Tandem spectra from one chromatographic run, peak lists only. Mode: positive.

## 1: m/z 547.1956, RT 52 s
peak_list = [(337.102, 100), (338.108, 26), (233.078, 15), (339.115, 6), (234.088, 5), (283.024, 5), (339.082, 4)]

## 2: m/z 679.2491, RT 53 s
peak_list = [(365.137, 100), (337.105, 65), (366.139, 17), (338.111, 9), (366.072, 5)]

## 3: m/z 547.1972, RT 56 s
peak_list = [(337.102, 100), (338.088, 10), (338.109, 10), (233.080, 7)]

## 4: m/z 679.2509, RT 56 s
peak_list = [(365.133, 100), (337.094, 53), (366.142, 31), (338.105, 22), (337.051, 7), (465.909, 7), (365.027, 6), (366.055, 6), (367.140, 5), (597.952, 5)]

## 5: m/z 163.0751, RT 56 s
peak_list = [(163.074, 100), (105.035, 45)]

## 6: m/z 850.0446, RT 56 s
peak_list = [(808.004, 100), (807.912, 24), (808.990, 19), (808.960, 19), (675.956, 18), (563.959, 10), (543.954, 9), (245.937, 8), (80.891, 8), (583.940, 8)]

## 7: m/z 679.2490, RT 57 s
peak_list = [(365.131, 100), (337.102, 54), (366.137, 24), (365.085, 14), (338.116, 13), (367.135, 8), (366.062, 6), (337.054, 6), (337.029, 6), (167.073, 5)]

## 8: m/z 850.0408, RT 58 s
peak_list = [(808.003, 100), (675.959, 26), (809.014, 21), (807.892, 21), (254.945, 19), (299.923, 18), (635.985, 17), (655.936, 16), (808.926, 16), (563.961, 14)]

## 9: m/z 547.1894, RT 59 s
peak_list = [(337.102, 100), (233.070, 24), (338.114, 20), (337.050, 12), (283.021, 8), (365.108, 7), (362.082, 6), (234.082, 5), (408.049, 5), (337.003, 5)]

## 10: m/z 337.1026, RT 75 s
peak_list = [(337.098, 100), (152.067, 8), (227.926, 6)]

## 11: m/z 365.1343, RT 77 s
peak_list = [(339.215, 100), (115.075, 52)]

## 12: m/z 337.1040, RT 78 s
peak_list = [(337.104, 100), (334.132, 4)]

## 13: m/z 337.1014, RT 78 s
peak_list = [(337.103, 100), (196.984, 3)]

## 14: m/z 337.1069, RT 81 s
peak_list = [(337.102, 100), (337.047, 16)]

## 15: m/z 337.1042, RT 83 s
peak_list = [(337.106, 100), (334.086, 4)]

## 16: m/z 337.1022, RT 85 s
peak_list = [(337.099, 100), (336.746, 9)]

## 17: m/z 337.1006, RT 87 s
peak_list = [(332.229, 100), (196.246, 91), (311.013, 86)]

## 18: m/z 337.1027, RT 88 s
peak_list = [(337.103, 100), (279.140, 9)]

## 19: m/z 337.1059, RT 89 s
peak_list = [(291.392, 100)]

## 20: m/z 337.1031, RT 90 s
peak_list = [(321.200, 100)]

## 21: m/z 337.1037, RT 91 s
peak_list = [(260.767, 100)]

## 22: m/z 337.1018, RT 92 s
peak_list = [(337.105, 100), (337.041, 19), (336.677, 8)]

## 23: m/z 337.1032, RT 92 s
peak_list = [(253.031, 100), (122.407, 88)]

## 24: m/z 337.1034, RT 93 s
peak_list = [(337.105, 100), (206.080, 11)]

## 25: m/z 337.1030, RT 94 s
peak_list = [(337.103, 100), (296.765, 2)]

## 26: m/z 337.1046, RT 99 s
peak_list = [(337.101, 100), (185.011, 15), (181.027, 14)]

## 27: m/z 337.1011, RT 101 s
peak_list = [(337.108, 100), (337.045, 5)]

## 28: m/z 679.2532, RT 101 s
peak_list = [(365.133, 100), (337.100, 49), (366.145, 34), (366.120, 19), (291.145, 11), (338.115, 11), (339.102, 11), (245.045, 8), (345.153, 8), (338.090, 7)]

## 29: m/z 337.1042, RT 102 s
peak_list = [(337.106, 100), (337.048, 17), (337.029, 16)]

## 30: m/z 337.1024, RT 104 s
peak_list = [(337.101, 100), (337.034, 17)]

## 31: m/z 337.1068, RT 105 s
peak_list = [(337.106, 100), (331.198, 9)]

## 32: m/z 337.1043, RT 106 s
peak_list = [(337.104, 100), (93.481, 11)]

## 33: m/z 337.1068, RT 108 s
peak_list = [(291.079, 100)]

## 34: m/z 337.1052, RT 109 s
peak_list = [(337.101, 100), (285.051, 21)]

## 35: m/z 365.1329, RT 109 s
peak_list = [(365.135, 100), (339.166, 14)]

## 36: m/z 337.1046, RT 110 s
peak_list = [(337.108, 100), (319.212, 5)]

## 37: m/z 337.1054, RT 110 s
peak_list = [(261.213, 100)]

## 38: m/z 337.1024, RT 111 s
peak_list = [(337.101, 100), (249.117, 11), (333.658, 3)]

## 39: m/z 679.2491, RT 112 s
peak_list = [(365.136, 100), (366.142, 19), (337.107, 17), (339.095, 14), (338.108, 13), (338.052, 13), (365.043, 10), (338.089, 9), (367.162, 9), (336.996, 7)]

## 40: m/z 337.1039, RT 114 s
peak_list = [(337.108, 100), (335.116, 14)]

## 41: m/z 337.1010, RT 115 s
peak_list = [(337.107, 100)]

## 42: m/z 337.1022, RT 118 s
peak_list = [(337.103, 100), (337.027, 12), (336.986, 7), (336.223, 4)]

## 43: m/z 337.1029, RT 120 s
peak_list = [(337.107, 100), (169.045, 11)]

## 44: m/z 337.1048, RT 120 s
peak_list = [(337.105, 100), (337.245, 11)]

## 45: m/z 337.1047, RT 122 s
peak_list = [(337.107, 100), (335.114, 7)]

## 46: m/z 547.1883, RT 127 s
peak_list = [(337.107, 100), (233.085, 14), (425.688, 10), (234.083, 8), (337.021, 8), (234.051, 7), (266.008, 7), (510.312, 6), (311.254, 4), (338.081, 4)]

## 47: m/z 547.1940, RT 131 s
peak_list = [(337.108, 100), (233.079, 24), (338.101, 20), (336.876, 12), (339.113, 10), (285.023, 10), (301.200, 8), (229.037, 5)]

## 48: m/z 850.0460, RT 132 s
peak_list = [(808.007, 100), (808.988, 32), (517.058, 12), (233.983, 11), (161.040, 10), (807.810, 10), (675.928, 10), (263.864, 10), (182.050, 9), (219.948, 9)]

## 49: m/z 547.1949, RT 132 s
peak_list = [(337.105, 100), (338.114, 29), (233.076, 18), (197.038, 11), (163.069, 9), (220.098, 8), (544.203, 8), (336.957, 6), (236.012, 5), (336.155, 4)]

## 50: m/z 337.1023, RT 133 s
peak_list = [(335.160, 100), (255.121, 72), (303.122, 52)]

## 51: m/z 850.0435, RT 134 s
peak_list = [(807.999, 100), (807.939, 27), (850.034, 26), (324.927, 22), (473.093, 19), (299.934, 16), (359.942, 15), (675.871, 15), (371.906, 15), (523.930, 15)]

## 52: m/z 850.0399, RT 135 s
peak_list = [(808.008, 100), (809.012, 26), (501.158, 21), (329.966, 17), (229.073, 16), (310.671, 15), (248.895, 14), (257.130, 13), (551.525, 13), (675.958, 13)]

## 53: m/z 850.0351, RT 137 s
peak_list = [(807.988, 100), (807.882, 16), (471.961, 14), (563.972, 14), (808.971, 11), (267.013, 11), (386.137, 11), (461.017, 11), (515.938, 11), (636.014, 10)]

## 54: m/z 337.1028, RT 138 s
peak_list = [(320.180, 100), (209.108, 86)]

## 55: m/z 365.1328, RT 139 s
peak_list = [(363.156, 100), (305.143, 14), (328.120, 14), (233.069, 10), (363.063, 9), (339.222, 7)]

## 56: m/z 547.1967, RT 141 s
peak_list = [(337.104, 100), (338.110, 27), (339.104, 20), (233.065, 11), (270.106, 9), (341.097, 9), (167.073, 8), (279.025, 8), (315.127, 8), (325.188, 8)]

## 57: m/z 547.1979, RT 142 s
peak_list = [(337.097, 100), (233.078, 50), (338.104, 31), (234.087, 27), (365.144, 16), (465.104, 16), (460.681, 13), (329.084, 11), (182.053, 10), (338.330, 10)]

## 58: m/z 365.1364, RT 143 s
peak_list = [(365.141, 100), (124.078, 8), (327.064, 8), (105.033, 7), (167.068, 6), (347.055, 3), (347.016, 2)]

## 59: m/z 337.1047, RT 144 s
peak_list = [(337.100, 100), (145.073, 6), (304.020, 6), (245.063, 4)]

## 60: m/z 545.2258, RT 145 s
peak_list = [(337.106, 100), (337.066, 47), (338.108, 35), (352.236, 21), (481.174, 20), (481.268, 15), (482.294, 14), (344.134, 14), (337.017, 14), (475.187, 11)]

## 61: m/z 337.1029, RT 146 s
peak_list = [(337.107, 100), (181.108, 6)]

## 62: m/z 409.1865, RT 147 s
peak_list = [(407.193, 100), (407.117, 22), (268.078, 19), (321.177, 18), (89.050, 16), (275.083, 14), (250.066, 13), (347.179, 12), (231.259, 5)]

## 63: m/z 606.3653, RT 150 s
peak_list = [(606.364, 100), (365.125, 46), (190.153, 29), (233.013, 18), (339.059, 18), (366.147, 17), (316.120, 16), (588.329, 16), (321.155, 15), (320.211, 15)]

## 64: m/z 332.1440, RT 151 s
peak_list = [(149.059, 100), (149.024, 41), (105.036, 33), (219.079, 18), (150.075, 18), (150.046, 18), (315.090, 16), (237.069, 15), (285.102, 11), (330.235, 10)]

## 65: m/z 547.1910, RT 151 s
peak_list = [(337.105, 100), (338.100, 34), (302.090, 20), (233.053, 19), (233.076, 19), (479.002, 16), (248.887, 13), (305.107, 12), (291.123, 12), (222.126, 11)]

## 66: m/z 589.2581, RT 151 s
peak_list = [(525.293, 100), (337.104, 57), (525.239, 51), (572.243, 39), (352.230, 36), (308.200, 34), (257.868, 33), (276.090, 33), (273.224, 32), (526.281, 32)]

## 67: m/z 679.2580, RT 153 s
peak_list = [(365.123, 100), (337.108, 78), (366.126, 40), (365.054, 25), (164.089, 24), (435.122, 17), (187.078, 16), (338.105, 15), (547.342, 14), (309.104, 13)]

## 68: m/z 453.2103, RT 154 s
peak_list = [(453.212, 100), (451.206, 32), (438.261, 11), (393.275, 9), (275.095, 5), (393.199, 4), (407.173, 3)]

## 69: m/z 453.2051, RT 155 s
peak_list = [(451.210, 100), (393.212, 11), (176.086, 9), (451.101, 9), (266.145, 8), (183.092, 8), (393.140, 8), (211.094, 7), (306.070, 7), (317.115, 7)]

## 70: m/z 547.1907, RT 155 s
peak_list = [(337.107, 100), (338.111, 29), (233.082, 21), (337.058, 10), (209.076, 8), (319.096, 8), (285.067, 8), (227.916, 7), (307.103, 7), (311.114, 7)]

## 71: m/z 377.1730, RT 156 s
peak_list = [(309.112, 100), (89.041, 58), (205.018, 53), (260.971, 52), (355.188, 38), (367.118, 38), (375.170, 24)]

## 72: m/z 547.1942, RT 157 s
peak_list = [(337.101, 100), (337.050, 23), (338.115, 16), (338.092, 10), (281.133, 10), (233.040, 9), (207.103, 9), (371.103, 9), (309.068, 8), (233.077, 7)]

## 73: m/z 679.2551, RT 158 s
peak_list = [(365.139, 100), (337.107, 56), (366.143, 27), (338.041, 7), (337.050, 6), (367.145, 6), (338.115, 6), (335.149, 5), (339.115, 5), (644.143, 5)]

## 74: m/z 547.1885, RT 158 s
peak_list = [(337.100, 100), (338.109, 18), (337.060, 17), (338.074, 14), (337.031, 13), (339.110, 10), (299.174, 9), (444.091, 9), (233.090, 8), (375.176, 8)]

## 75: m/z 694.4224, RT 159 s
peak_list = [(694.428, 100), (426.240, 13), (301.080, 10), (470.251, 10), (397.275, 9), (418.269, 8), (427.267, 8), (475.273, 8), (470.336, 8), (278.191, 8)]

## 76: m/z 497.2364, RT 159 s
peak_list = [(497.238, 100), (495.233, 32), (495.193, 12), (106.046, 9), (261.072, 9), (495.107, 7), (262.115, 7), (262.161, 6), (419.217, 6), (447.344, 6)]

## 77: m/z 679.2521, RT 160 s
peak_list = [(365.136, 100), (337.100, 40), (338.111, 16), (171.111, 14), (187.044, 14), (677.317, 13), (267.145, 12), (390.999, 12), (279.962, 11), (172.087, 10)]

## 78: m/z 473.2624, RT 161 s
peak_list = [(459.281, 100), (133.087, 23), (415.256, 11), (177.114, 11), (459.124, 6), (459.199, 6), (473.266, 6), (221.115, 6), (221.135, 6), (267.170, 5)]

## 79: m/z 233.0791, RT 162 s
peak_list = [(233.080, 100), (217.141, 13)]

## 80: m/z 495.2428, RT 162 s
peak_list = [(495.243, 100), (137.061, 11), (180.045, 11), (297.152, 9), (298.158, 8), (289.732, 8), (207.141, 7), (295.074, 7), (295.131, 7), (185.075, 7)]

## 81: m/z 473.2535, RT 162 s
peak_list = [(459.268, 100), (177.111, 90), (261.110, 80), (133.088, 79), (235.120, 68), (128.969, 62), (175.094, 59), (181.057, 53), (342.180, 45), (263.107, 44)]

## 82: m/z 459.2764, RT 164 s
peak_list = [(459.273, 100), (177.113, 50), (133.085, 39), (220.847, 33), (275.057, 21), (221.108, 20), (233.077, 19), (285.123, 19), (178.113, 18), (177.060, 18)]

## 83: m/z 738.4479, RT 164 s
peak_list = [(738.453, 100), (558.345, 20), (736.353, 13), (365.153, 12), (427.256, 12), (535.203, 11), (269.139, 11), (569.205, 10), (321.217, 10), (369.208, 10)]

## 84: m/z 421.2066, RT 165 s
peak_list = [(421.207, 100), (225.036, 16), (135.071, 12), (181.979, 12), (125.063, 12), (211.086, 11), (180.987, 11), (265.095, 10), (202.815, 9), (259.012, 9)]

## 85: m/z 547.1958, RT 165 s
peak_list = [(337.103, 100), (233.069, 24), (338.123, 20), (233.090, 19), (262.161, 18), (544.274, 18), (199.101, 18), (544.326, 18), (415.064, 15), (285.038, 14)]

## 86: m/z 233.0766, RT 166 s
peak_list = [(233.078, 100), (214.187, 17), (204.071, 14), (117.976, 13), (193.047, 13), (199.090, 7)]

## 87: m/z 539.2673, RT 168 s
peak_list = [(539.273, 100), (337.105, 26), (497.195, 13), (293.085, 13), (215.019, 12), (337.298, 12), (225.109, 11), (326.158, 10), (163.075, 10), (181.046, 10)]

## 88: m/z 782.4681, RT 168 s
peak_list = [(782.474, 100), (149.106, 26), (223.141, 21), (173.053, 18), (437.219, 18), (378.258, 17), (559.307, 17), (279.038, 17), (367.066, 16), (621.381, 16)]

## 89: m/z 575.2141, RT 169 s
peak_list = [(365.141, 100), (337.110, 79), (261.109, 45), (366.133, 33), (338.109, 23), (434.227, 15), (251.126, 13), (365.188, 13), (560.103, 13), (280.749, 12)]

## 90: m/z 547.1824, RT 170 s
peak_list = [(133.087, 100), (177.112, 63), (337.105, 32), (89.062, 23), (221.133, 21), (283.172, 17), (338.103, 17), (459.254, 11), (265.164, 10), (353.216, 9)]

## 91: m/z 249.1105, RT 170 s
peak_list = [(249.109, 100), (157.067, 15), (204.076, 14), (189.088, 12), (159.080, 8), (187.079, 8), (234.046, 7), (143.089, 7), (131.090, 6), (97.068, 6)]

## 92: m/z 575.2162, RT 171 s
peak_list = [(575.214, 100), (572.308, 70), (365.144, 67), (337.103, 60), (366.143, 26), (416.082, 20), (338.112, 18), (337.058, 17), (440.125, 16), (572.202, 15)]

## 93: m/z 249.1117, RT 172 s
peak_list = [(204.074, 100), (161.059, 82), (157.067, 74), (175.069, 54), (176.055, 43), (231.093, 42), (131.081, 37), (170.054, 23), (200.029, 15)]

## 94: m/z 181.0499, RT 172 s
peak_list = [(181.046, 100), (106.849, 11), (138.030, 4)]

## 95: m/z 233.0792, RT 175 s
peak_list = [(215.021, 100), (214.139, 72), (206.977, 58), (207.066, 56)]

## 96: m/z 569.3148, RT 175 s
peak_list = [(569.307, 100), (185.044, 20), (466.171, 17), (181.046, 16), (209.078, 15), (211.132, 14), (209.029, 12), (267.120, 12), (249.140, 12), (343.171, 12)]

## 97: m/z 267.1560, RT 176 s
peak_list = [(267.153, 100), (178.105, 12), (123.119, 10), (185.021, 10), (159.081, 9), (187.082, 8), (217.031, 8), (157.039, 8), (249.079, 6), (130.984, 6)]

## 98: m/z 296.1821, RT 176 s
peak_list = [(89.061, 100), (133.085, 57), (239.217, 44), (177.110, 43), (87.041, 26), (165.099, 25), (221.134, 25), (239.248, 24), (249.167, 24), (111.076, 22)]

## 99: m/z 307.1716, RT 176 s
peak_list = [(239.150, 100), (289.176, 66), (188.095, 62), (133.076, 60), (271.139, 60), (176.095, 49), (290.185, 48), (233.038, 47), (265.021, 43), (117.058, 41)]

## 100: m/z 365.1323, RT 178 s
peak_list = [(365.130, 100), (214.143, 24), (215.145, 19), (137.058, 9), (363.143, 8), (347.206, 7), (168.055, 7), (327.116, 7), (206.086, 6), (164.084, 6)]

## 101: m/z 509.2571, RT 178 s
peak_list = [(267.155, 100), (509.255, 51), (181.049, 24), (268.160, 13), (199.059, 9), (219.101, 8), (199.044, 8), (267.067, 7), (265.136, 6), (133.095, 5)]

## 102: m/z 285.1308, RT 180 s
peak_list = [(139.117, 100), (111.121, 67), (231.094, 66), (254.915, 65), (136.124, 57), (191.071, 55), (221.130, 54), (181.160, 53), (233.129, 51), (283.206, 48)]

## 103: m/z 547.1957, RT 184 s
peak_list = [(337.105, 100), (338.102, 14), (233.077, 9), (235.130, 6), (317.149, 6), (355.064, 5), (89.062, 5), (315.093, 5), (249.133, 5), (261.978, 5)]

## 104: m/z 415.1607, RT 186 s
peak_list = [(415.163, 100), (245.075, 74), (263.077, 64), (227.036, 23), (225.091, 20), (113.052, 20), (105.038, 19), (160.991, 19), (223.164, 19), (361.154, 17)]

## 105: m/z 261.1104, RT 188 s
peak_list = [(261.111, 100), (137.095, 17), (209.152, 17), (171.091, 14), (219.110, 12), (237.115, 11), (242.185, 8), (245.143, 5), (234.101, 4), (246.167, 4)]

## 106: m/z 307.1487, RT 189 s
peak_list = [(307.153, 100), (305.117, 15), (169.078, 12), (183.125, 12), (132.104, 10), (265.054, 10), (85.019, 9), (237.036, 9), (249.098, 9), (305.197, 8)]

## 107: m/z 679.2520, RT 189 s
peak_list = [(365.136, 100), (337.106, 39), (366.134, 18), (338.112, 11), (337.026, 7), (365.063, 7), (338.082, 6), (366.069, 6), (395.175, 5), (199.102, 5)]

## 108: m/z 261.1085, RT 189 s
peak_list = [(242.164, 100), (245.120, 86)]

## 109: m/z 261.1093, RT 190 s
peak_list = [(207.084, 100), (243.172, 94), (107.090, 80), (227.111, 78), (150.083, 75), (215.088, 55), (151.070, 53), (209.184, 48), (183.132, 18), (185.109, 14)]

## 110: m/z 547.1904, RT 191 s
peak_list = [(337.099, 100), (338.099, 27), (233.075, 11), (307.154, 10), (337.032, 8), (338.060, 7), (99.026, 7), (233.012, 6), (475.275, 6), (87.023, 6)]

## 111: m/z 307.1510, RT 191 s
peak_list = [(307.155, 100), (229.142, 14), (305.174, 11), (173.092, 11), (205.129, 10), (289.188, 10), (268.096, 9), (209.146, 9), (267.042, 9), (130.995, 7)]

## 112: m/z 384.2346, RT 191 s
peak_list = [(177.113, 100), (133.087, 69), (265.172, 35), (239.144, 29), (341.237, 27), (245.119, 24), (221.102, 24), (382.139, 24), (169.020, 22), (195.122, 22)]

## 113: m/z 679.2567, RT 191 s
peak_list = [(365.136, 100), (337.106, 52), (366.135, 16), (338.120, 7), (77.966, 5), (366.095, 4), (240.109, 4), (371.145, 4), (381.186, 4)]

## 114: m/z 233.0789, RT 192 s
peak_list = [(142.122, 100), (167.071, 79)]

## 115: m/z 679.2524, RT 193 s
peak_list = [(365.138, 100), (337.100, 39), (366.142, 24), (337.044, 8), (338.111, 8), (366.089, 5), (338.072, 5), (364.171, 5), (367.211, 5), (363.175, 4)]

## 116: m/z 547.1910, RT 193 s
peak_list = [(337.100, 100), (338.113, 26), (233.082, 17), (337.047, 14), (338.088, 14), (307.155, 9), (183.973, 6), (336.821, 5), (278.145, 5), (545.282, 5)]

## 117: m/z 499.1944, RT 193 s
peak_list = [(214.125, 100), (180.098, 81), (322.960, 74), (497.318, 73), (197.137, 62), (337.085, 62), (335.082, 58), (384.252, 57), (201.085, 55), (289.148, 55)]

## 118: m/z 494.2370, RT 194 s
peak_list = [(283.149, 100), (315.165, 48), (337.103, 46), (196.129, 37), (107.043, 34), (317.081, 34), (167.103, 31), (316.166, 30), (295.114, 28), (214.149, 25)]

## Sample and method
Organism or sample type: Homo sapiens
Mass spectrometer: maXis
Study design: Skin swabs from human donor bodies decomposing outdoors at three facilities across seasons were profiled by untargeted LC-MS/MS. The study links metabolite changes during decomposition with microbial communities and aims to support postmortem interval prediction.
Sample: extract: 80% methanol; clinical group: deceased; method: reverse phase C18, positive ESI, maXis II; treatment: decomposition of donor body outdoors; material: skin swab
Title: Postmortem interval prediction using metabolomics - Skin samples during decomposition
